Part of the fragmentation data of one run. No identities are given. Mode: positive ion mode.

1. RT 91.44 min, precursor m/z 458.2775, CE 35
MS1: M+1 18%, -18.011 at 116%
m/z: 440.088 441.270 426.932 197.017 393.434 409.068 412.402 367.329 413.288 337.220 262.891 379.355 455.077 442.223 422.300 273.919 207.014 212.901 191.051 422.945 391.826 318.323
Height: 100 44 19 17 16 14 13 13 12 10 9 7 7 7 6 5 5 5 5 4 4 4

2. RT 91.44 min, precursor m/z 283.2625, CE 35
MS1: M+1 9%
m/z: 265.219 247.248 165.170 225.128 121.055 207.141 97.116 110.949 163.017 183.155 176.985 229.197 188.953 211.055 149.110 109.079 266.243 227.257 169.011 179.229 180.791 123.055
Height: 100 35 29 21 12 7 7 6 5 5 5 5 5 4 4 4 3 3 3 3 3 2

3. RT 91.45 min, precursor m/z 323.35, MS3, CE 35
m/z: 305.339 169.064 183.046 245.274 277.241 295.227 154.949 265.224 287.212 247.111 190.998 156.983 197.227 313.192 135.083 95.011 142.933 259.623 275.237 149.082 179.086 99.072
Height: 100 66 45 30 29 28 28 25 23 20 16 13 12 12 10 9 9 9 8 8 8 7

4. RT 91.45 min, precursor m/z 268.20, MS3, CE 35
m/z: 212.034 252.234
Height: 100 8

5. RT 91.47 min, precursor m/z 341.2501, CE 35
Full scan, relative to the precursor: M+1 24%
m/z: 323.329 331.781 187.124 143.024 223.220 210.875
Height: 100 4 3 3 3 2

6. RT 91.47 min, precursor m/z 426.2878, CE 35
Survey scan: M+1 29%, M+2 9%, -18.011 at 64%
m/z: 408.282 409.390 377.106 407.388 139.065 398.682 130.871 373.002 328.062 366.389 392.110 195.039 263.251 362.206 293.032 211.220 395.354 284.347 122.924 300.879 312.170 378.298
Height: 100 57 29 23 21 16 10 10 9 8 8 8 7 7 7 7 7 7 6 5 5 5

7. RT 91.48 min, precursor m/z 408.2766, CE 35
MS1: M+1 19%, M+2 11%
m/z: 341.141 390.280 372.810 265.194 359.348 391.170 171.197 334.914 367.312 280.048 182.191 187.164 216.902 149.083 276.163 168.965 380.294 313.205 299.116 196.863 177.218 156.853
Height: 100 85 71 57 41 41 38 25 23 21 20 19 16 14 14 12 12 11 11 10 10 10

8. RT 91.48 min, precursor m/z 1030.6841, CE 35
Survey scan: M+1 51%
m/z: 1013.101 793.005 975.020 1013.846 900.886 661.463 925.722 551.169 405.415 397.212 601.470 994.965 361.389 555.558 393.322 538.835 678.721 351.163
Height: 100 48 36 30 28 25 18 18 11 11 10 10 10 6 5 5 4 4

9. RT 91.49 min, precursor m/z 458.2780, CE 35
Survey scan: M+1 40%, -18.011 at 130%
m/z: 427.326 207.163 404.358 422.685 426.242 440.140 439.019 423.292 362.123 136.065 409.104 336.118 137.090 313.286 395.089 216.962
Height: 100 90 66 56 53 49 45 38 38 37 26 26 19 14 10 10

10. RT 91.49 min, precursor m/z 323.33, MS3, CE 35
m/z: 305.205 168.998 183.154 295.354 197.162 143.075 247.181 245.359 205.202 121.125 220.832 118.928 152.860 211.126 287.331 303.157 171.269 219.359 124.774 241.362 208.920 164.986
Height: 100 92 52 27 20 19 16 11 10 10 9 8 8 8 7 7 6 6 6 6 6 5

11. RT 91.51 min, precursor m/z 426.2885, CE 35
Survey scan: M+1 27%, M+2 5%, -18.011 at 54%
m/z: 408.250 391.182 381.892 281.190 339.314 354.293 284.274 395.442 148.989 357.425 390.132 203.196 402.930 263.225 197.036 336.955 260.015 299.278 315.265 355.431 396.334 409.267
Height: 100 38 20 13 12 10 8 6 6 6 6 5 5 4 4 4 4 4 3 3 3 3

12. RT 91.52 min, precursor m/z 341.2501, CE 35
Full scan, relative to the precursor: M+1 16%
m/z: 325.234 301.223 307.044 297.260 110.953
Height: 100 8 4 3 2

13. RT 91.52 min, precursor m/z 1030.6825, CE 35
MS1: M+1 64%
m/z: 1013.584 335.333 1012.623 381.385 643.268 684.229 925.461 443.353
Height: 100 10 9 9 8 5 5 3

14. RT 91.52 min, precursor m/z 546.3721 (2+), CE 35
m/z: 474.856 221.203 529.217 948.421 335.244 515.664 311.272 326.310 374.583 254.558 382.278 599.446 423.084 564.387 520.376 740.668 784.354 537.786 573.235 278.088 497.217 397.158
Height: 100 46 36 29 28 25 22 18 17 17 16 15 15 15 14 13 13 12 12 12 12 11

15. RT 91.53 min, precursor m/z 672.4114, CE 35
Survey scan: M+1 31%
m/z: 655.363 551.287 637.191 654.731 400.423 417.253 653.551 445.156 642.398 461.164 327.304 550.504 501.246 313.201 394.908 265.018
Height: 100 17 8 8 8 5 4 4 4 3 3 3 3 3 2 2

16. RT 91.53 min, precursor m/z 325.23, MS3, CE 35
m/z: 307.172 247.270 116.918 296.912 137.096 150.984 171.234 165.070 185.027 229.013 225.234 193.205 168.880 157.087 155.028 199.057 207.386 241.135 258.915 172.120
Height: 100 22 14 13 9 9 8 8 8 7 7 6 6 4 3 3 2 2 2 2

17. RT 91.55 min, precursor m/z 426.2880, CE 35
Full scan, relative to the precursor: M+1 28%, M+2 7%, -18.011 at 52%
m/z: 408.480 366.229 391.294 289.931 402.739 294.165 396.444 190.884 380.068 265.197 372.312 180.982 300.128 409.270 242.136
Height: 100 42 30 27 26 24 22 21 17 16 12 11 8 7 7

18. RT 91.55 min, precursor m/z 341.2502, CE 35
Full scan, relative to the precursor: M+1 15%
m/z: 325.271 301.294 307.143 174.938 122.986 151.115
Height: 100 9 6 4 3 2

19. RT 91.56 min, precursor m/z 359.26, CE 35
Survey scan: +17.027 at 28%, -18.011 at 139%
m/z: 341.346 251.240 323.242 186.964 265.274 191.239 194.970 189.059
Height: 100 48 10 10 7 3 2 2

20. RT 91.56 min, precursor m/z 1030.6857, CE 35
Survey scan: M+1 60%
m/z: 1013.844 1013.134 793.066 529.052 687.137 441.270 978.678 520.433
Height: 100 95 44 41 16 16 10 5

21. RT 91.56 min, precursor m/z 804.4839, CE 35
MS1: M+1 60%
m/z: 785.673 312.688 787.426 767.737 699.726 523.286 353.404 743.384 489.006 505.169 683.274 297.052 698.778 417.158 269.318
Height: 100 56 54 45 36 35 23 23 20 20 18 13 12 7 6

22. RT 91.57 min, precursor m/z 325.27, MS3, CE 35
m/z: 307.259 247.222 170.961 185.010 157.086 283.295 297.396 271.268 122.703 183.982 116.888 248.472 243.028 249.223 198.918 165.043 191.360 153.262 172.830 289.185 206.994 293.327
Height: 100 38 13 12 11 10 7 7 7 6 6 5 5 5 5 5 5 4 4 4 3 3

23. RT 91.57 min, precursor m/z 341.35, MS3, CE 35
m/z: 251.274 233.155 173.022 247.332 323.318 149.171 120.901 135.123 162.982 159.135 107.105 151.035 184.990 144.698 311.093 259.085 201.111 215.185 184.145 187.011 123.221
Height: 100 67 53 38 35 26 25 23 17 13 11 8 8 6 5 5 4 4 4 3 3

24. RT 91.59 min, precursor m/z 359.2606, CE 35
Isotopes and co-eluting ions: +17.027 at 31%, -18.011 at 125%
m/z: 341.294 251.315 315.325 247.192 323.298 253.152 233.229 121.019
Height: 100 39 5 5 3 3 2 2

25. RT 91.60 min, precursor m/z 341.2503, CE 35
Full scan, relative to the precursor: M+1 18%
m/z: 325.289 324.383 301.308 307.266 249.225 175.018 296.815
Height: 100 7 7 5 4 2 2

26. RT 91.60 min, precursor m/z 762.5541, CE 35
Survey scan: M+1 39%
m/z: 745.258 546.994 639.545 743.864 587.485 441.673 459.159 424.191 529.058 706.529 616.136 503.492 605.827 402.104 676.832 719.270 726.379 418.103 595.539 530.585 366.937 715.778
Height: 100 30 21 18 14 14 11 9 7 6 6 5 5 5 4 3 3 3 3 3 2 2

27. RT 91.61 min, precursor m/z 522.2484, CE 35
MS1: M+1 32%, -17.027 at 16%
m/z: 505.221 504.509 384.692 503.508 347.124 340.414 371.052 480.777
Height: 100 16 6 4 3 3 3 3

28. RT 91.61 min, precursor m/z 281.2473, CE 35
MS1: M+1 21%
m/z: 263.209 223.192 239.184 169.082 205.256 112.980 135.153 153.016 175.119 177.131 163.118 196.834 97.124 93.056 231.192 123.161 250.152 147.079 126.840 189.193 235.177 265.121
Height: 100 26 15 13 10 10 8 8 8 8 7 7 7 7 7 6 6 5 5 4 4 4

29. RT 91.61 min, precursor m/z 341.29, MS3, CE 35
m/z: 247.295 233.189 251.304 121.011 323.245 214.812 173.017 187.018 229.365 149.938 286.938 163.204 285.365 171.245 140.991 150.951 134.879
Height: 100 81 51 47 44 35 31 26 22 17 11 10 9 6 5 5 4

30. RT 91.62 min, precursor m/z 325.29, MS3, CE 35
m/z: 307.184 247.276 289.272 271.401 185.007 279.315 171.200 189.317 207.274 121.139 296.908 215.209 103.077 116.883 135.143 245.160 129.143 123.279
Height: 100 25 11 9 7 7 6 6 6 4 4 4 3 3 3 3 2 2

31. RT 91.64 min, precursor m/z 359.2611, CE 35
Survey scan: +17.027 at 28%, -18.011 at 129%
m/z: 341.288 251.293 265.162 323.365 233.196 149.080
Height: 100 21 8 5 2 2

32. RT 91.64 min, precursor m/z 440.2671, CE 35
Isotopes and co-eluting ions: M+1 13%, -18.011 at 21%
m/z: 422.021 341.233 423.087 405.148 171.121 353.324 386.858 276.738 357.291 295.125 268.018 281.061 188.995 417.373 301.004 409.139 339.708 356.653 372.452 263.171 214.985 187.012
Height: 100 29 21 19 12 10 10 10 10 9 9 8 8 8 7 7 7 7 6 6 6 6

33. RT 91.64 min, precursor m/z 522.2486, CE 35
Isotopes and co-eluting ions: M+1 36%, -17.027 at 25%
m/z: 505.085 503.728
Height: 100 7

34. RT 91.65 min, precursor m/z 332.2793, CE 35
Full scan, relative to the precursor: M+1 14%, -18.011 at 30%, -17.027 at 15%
m/z: 279.348 315.343 150.892 137.010 283.291 313.943 257.178
Height: 100 92 37 27 24 18 11

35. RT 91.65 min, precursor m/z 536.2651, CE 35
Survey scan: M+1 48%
m/z: 505.175 385.079 399.162 518.440 265.032 476.315 263.049 464.133 486.973
Height: 100 15 10 9 5 4 4 3 3

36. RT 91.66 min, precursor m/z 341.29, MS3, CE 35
m/z: 251.325 233.278 323.275 172.999 187.274 247.392 201.075 109.100 185.176 175.125 162.988 134.989 258.999 159.131 120.919 176.915 107.236 165.255 313.212 164.008 149.456 245.455
Height: 100 65 50 34 32 27 19 16 16 15 15 13 13 12 11 11 10 9 7 7 6 6

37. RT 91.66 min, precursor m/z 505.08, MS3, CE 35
m/z: 487.293 263.080 383.210 399.157 184.999 244.998 187.296 368.948 381.274 311.215 215.385 223.309 155.142 232.722 214.723
Height: 100 49 44 33 15 15 10 9 8 4 4 4 4 3 2

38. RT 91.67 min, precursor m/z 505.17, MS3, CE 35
m/z: 487.094 399.019 263.372 363.313 215.319 223.261 264.712 368.942 245.058 185.158 383.392 381.133
Height: 100 87 82 42 32 28 22 21 17 14 14 6

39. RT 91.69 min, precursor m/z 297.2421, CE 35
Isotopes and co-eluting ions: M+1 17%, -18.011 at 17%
m/z: 279.189 239.204 237.074 197.157 221.162 261.265 139.129 183.076 153.031
Height: 100 10 8 5 5 3 3 2 2

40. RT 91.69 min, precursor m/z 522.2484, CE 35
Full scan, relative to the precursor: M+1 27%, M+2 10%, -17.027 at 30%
m/z: 505.200 504.595 384.983 499.841
Height: 100 25 4 3

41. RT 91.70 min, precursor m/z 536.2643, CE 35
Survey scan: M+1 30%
m/z: 505.112 399.248 385.007 518.466 474.455 473.333 383.102 223.283 491.276
Height: 100 18 12 6 4 4 4 2 2

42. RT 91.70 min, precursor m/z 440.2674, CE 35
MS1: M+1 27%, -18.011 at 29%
m/z: 422.196 394.179 404.173 384.342 150.971 225.219 353.352 422.894 405.105 325.322 163.206 431.777 241.279 388.860 185.148 386.773 380.081 382.059 288.753 275.999 423.513 339.281
Height: 100 34 30 23 14 11 11 10 9 9 9 8 7 7 6 6 5 5 4 4 4 4

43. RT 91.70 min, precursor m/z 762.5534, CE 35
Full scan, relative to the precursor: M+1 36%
m/z: 745.183 587.254 641.606 547.422 353.195 745.921 251.945 630.426 611.360 529.007 726.320 640.348 396.714 457.424 708.797 621.838 309.364 374.453 458.240 503.192 727.316 699.003
Height: 100 31 16 13 12 10 10 10 9 8 8 7 7 6 6 6 6 5 5 4 4 4

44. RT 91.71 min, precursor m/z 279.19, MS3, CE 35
m/z: 261.227 221.254 237.178 243.326 168.983 182.993 203.157 108.835 95.002 191.123 215.288 181.011 134.945 173.071 197.241 235.208 147.119 155.177 219.288 251.228 137.044 177.043
Height: 100 67 49 48 27 24 21 14 12 10 10 9 8 7 7 6 6 4 4 4 4 4

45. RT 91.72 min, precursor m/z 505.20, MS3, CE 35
m/z: 263.063 399.085 185.191 487.470 383.406 245.201 223.138 296.789 381.141 244.060 172.965 310.461 214.629 362.777
Height: 100 63 53 49 38 37 28 23 13 12 12 10 7 7

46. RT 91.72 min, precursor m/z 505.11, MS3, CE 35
m/z: 399.304 265.083 369.525 263.377 165.696 215.005 127.326
Height: 100 33 29 18 16 15 12

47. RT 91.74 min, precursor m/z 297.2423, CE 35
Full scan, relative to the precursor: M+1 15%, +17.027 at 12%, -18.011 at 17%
m/z: 279.314 278.713 261.216 239.149 153.190 237.063 196.831 193.058 211.119 189.242 233.208
Height: 100 12 7 7 6 5 4 4 3 3 2

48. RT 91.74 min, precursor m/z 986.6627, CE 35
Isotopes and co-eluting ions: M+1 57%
m/z: 969.354 350.980 405.285 573.291 661.371 378.252 863.352 705.599 317.274 397.454 815.772 308.982 485.391 665.948 451.404 938.675 856.596 439.305 278.809 529.333 912.612 922.557
Height: 100 16 14 12 10 9 9 7 7 7 7 6 5 5 5 5 5 5 4 4 4 3

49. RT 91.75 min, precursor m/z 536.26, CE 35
m/z: 505.137 384.980 399.174 518.511 526.759 223.060 463.768 383.061 499.131 402.423 524.739 490.960 501.677 263.326 326.830
Height: 100 12 7 6 4 4 3 3 3 3 3 2 2 2 2

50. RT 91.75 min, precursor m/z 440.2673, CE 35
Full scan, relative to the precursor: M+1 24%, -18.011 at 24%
m/z: 422.200 421.338 386.959 404.473 350.017 172.981 277.261 391.281 357.039 338.196 423.124 393.789 186.937 139.124 211.203 244.916 215.197 205.232 145.098 199.099 235.060 343.279
Height: 100 34 19 15 13 13 13 11 9 9 8 7 7 7 6 6 6 5 5 4 4 4

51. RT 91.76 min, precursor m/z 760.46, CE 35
m/z: 743.437 639.432 655.067 686.732 713.935 633.846 699.537 220.895 446.043 267.306 417.248 468.132 269.146 352.723 549.299
Height: 100 38 17 16 14 11 10 9 8 6 5 5 5 4 3

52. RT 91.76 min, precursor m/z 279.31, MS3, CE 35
m/z: 261.324 221.254 237.248 182.998 168.992 135.134 243.313 155.056 109.023 233.120 151.134 149.262 173.119 215.316 194.948 203.154 94.906 119.073 96.771 196.957 164.955 133.979
Height: 100 89 51 44 33 28 27 25 25 18 18 17 17 14 14 11 10 9 8 8 6 6

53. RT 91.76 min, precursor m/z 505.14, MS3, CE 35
m/z: 487.158 383.383 245.041 399.319 265.359 263.023 223.170 498.401
Height: 100 92 83 62 37 25 22 22

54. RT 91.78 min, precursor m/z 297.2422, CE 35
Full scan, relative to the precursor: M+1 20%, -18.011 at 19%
m/z: 279.167 239.205 197.138 237.249 221.212 261.157 255.307 153.056 139.044 161.135 251.080 223.182 253.073 211.099
Height: 100 10 8 6 5 5 3 3 3 3 3 2 2 2

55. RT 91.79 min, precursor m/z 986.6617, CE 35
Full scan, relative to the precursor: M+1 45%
m/z: 969.434 925.303 485.439 353.324 557.584 355.190 413.686 687.229 309.139 310.887 555.490 881.623 291.041 377.006 863.738 441.288 573.493 728.391
Height: 100 10 7 7 5 5 5 5 5 4 3 3 3 3 2 2 2 2

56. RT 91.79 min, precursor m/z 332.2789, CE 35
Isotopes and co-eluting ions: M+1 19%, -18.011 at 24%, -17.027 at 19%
m/z: 314.094 220.883 279.201 301.350 253.121 108.947 296.757 168.915 211.271 315.089 144.962 255.067 216.911 282.946 122.074 123.061 141.165 250.834 213.257 193.056 241.026 153.128
Height: 100 51 45 32 23 21 18 17 16 16 16 15 13 12 11 11 8 8 7 7 6 4

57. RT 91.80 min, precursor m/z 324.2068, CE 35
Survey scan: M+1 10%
m/z: 268.137 212.187
Height: 100 3

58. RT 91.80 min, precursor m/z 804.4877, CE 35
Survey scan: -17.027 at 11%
m/z: 787.272 683.570 743.471 463.449 373.269 417.222 397.255 699.378 224.868 233.203 595.991 403.240 489.319 637.529 401.494 730.101 394.230 311.273 439.906 371.285 696.545 440.980
Height: 100 14 14 11 10 10 10 9 6 5 5 5 4 4 4 4 4 4 3 3 3 2

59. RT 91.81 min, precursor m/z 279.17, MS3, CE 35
m/z: 261.293 221.140 243.180 237.284 168.911 109.160 219.322 183.042 95.092 203.168 154.958 195.159 163.076 187.229 173.112 123.190 151.042 175.110 137.105 118.941 205.003 179.304
Height: 100 73 45 24 24 16 16 15 14 13 12 9 9 8 7 7 7 7 7 6 6 6

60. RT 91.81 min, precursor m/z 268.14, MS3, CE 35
m/z: 212.112 252.162 184.165
Height: 100 8 3

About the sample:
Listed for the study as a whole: food metagenome, blank sample
MS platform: LTQ-FT (Thermo Fisher Scientific)
Sample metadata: organism: food metagenome; food: Yogurt
Data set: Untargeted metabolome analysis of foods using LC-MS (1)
